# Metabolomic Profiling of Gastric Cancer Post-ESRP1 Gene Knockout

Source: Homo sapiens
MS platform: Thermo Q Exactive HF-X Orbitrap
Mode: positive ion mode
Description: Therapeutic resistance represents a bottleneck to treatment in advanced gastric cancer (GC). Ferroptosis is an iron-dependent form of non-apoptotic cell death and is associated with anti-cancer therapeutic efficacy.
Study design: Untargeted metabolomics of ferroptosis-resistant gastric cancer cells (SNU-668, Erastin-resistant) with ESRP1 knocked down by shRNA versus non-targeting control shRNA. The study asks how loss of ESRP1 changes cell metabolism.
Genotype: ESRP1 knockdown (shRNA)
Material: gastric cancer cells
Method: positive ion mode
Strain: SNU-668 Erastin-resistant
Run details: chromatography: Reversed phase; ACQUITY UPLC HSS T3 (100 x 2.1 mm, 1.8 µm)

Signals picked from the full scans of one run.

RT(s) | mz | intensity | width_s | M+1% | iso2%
407 | 383.330 | 1.3e6 | 3 | - | -
407 | 419.314 | 1.2e6 | 11 | - | -
407 | 223.884 | 1.1e6 | 12 | - | -
407 | 207.099 | 8.4e5 | 3 | - | -
407 | 130.065 | 8.3e5 | 9 | - | -
407 | 82.066 | 9.4e6 | 3 | - | -
407 | 102.147 | 2.9e6 | 14 | - | -
407 | 299.813 | 1.2e6 | 10 | - | -
407 | 433.385 | 9.1e5 | 6 | - | -
407 | 223.130 | 8.8e5 | 3 | - | -
407 | 670.467 | 3.6e6 | 3 | 45 | -
407 | 691.396 | 3.6e6 | 3 | 68 | -
407 | 675.422 | 3.5e6 | 3 | 41 | -
407 | 653.440 | 3.3e6 | 3 | 50 | -
407 | 744.553 | 3.2e6 | 8 | 68 | -
407 | 689.559 | 1.7e6 | 6 | - | -
407 | 421.328 | 1.2e6 | 4 | - | -
407 | 141.113 | 1.1e6 | 14 | - | -
407 | 754.529 | 1.1e6 | 7 | - | -
407 | 120.081 | 1.0e6 | 10 | - | -
407 | 198.862 | 9.7e5 | 11 | - | -
407 | 449.535 | 8.5e5 | 2 | - | -
408 | 766.534 | 2.5e6 | 8 | - | -
408 | 151.035 | 1.8e6 | 14 | - | -
408 | 718.537 | 2.5e6 | 7 | 49 | -
408 | 298.222 | 2.3e6 | 29 | - | -
408 | 249.157 | 2.1e6 | 15 | - | -
408 | 581.398 | 1.3e6 | 5 | - | -
408 | 433.241 | 1.3e6 | 8 | - | -
408 | 442.301 | 7.7e5 | 5 | - | -
408 | 651.428 | 7.7e5 | 4 | - | -
409 | 356.264 | 1.2e7 | 46 | 18 | -
409 | 530.389 | 8.4e6 | 47 | - | -
409 | 362.240 | 4.3e6 | 7 | - | -
409 | 281.196 | 4.1e6 | 37 | - | -
409 | 340.259 | 2.0e6 | 25 | - | -
409 | 227.175 | 1.2e6 | 18 | - | -
409 | 184.985 | 1.0e6 | 19 | - | -
409 | 344.227 | 8.0e5 | 4 | - | -
409 | 475.324 | 3.3e6 | 14 | 36 | -
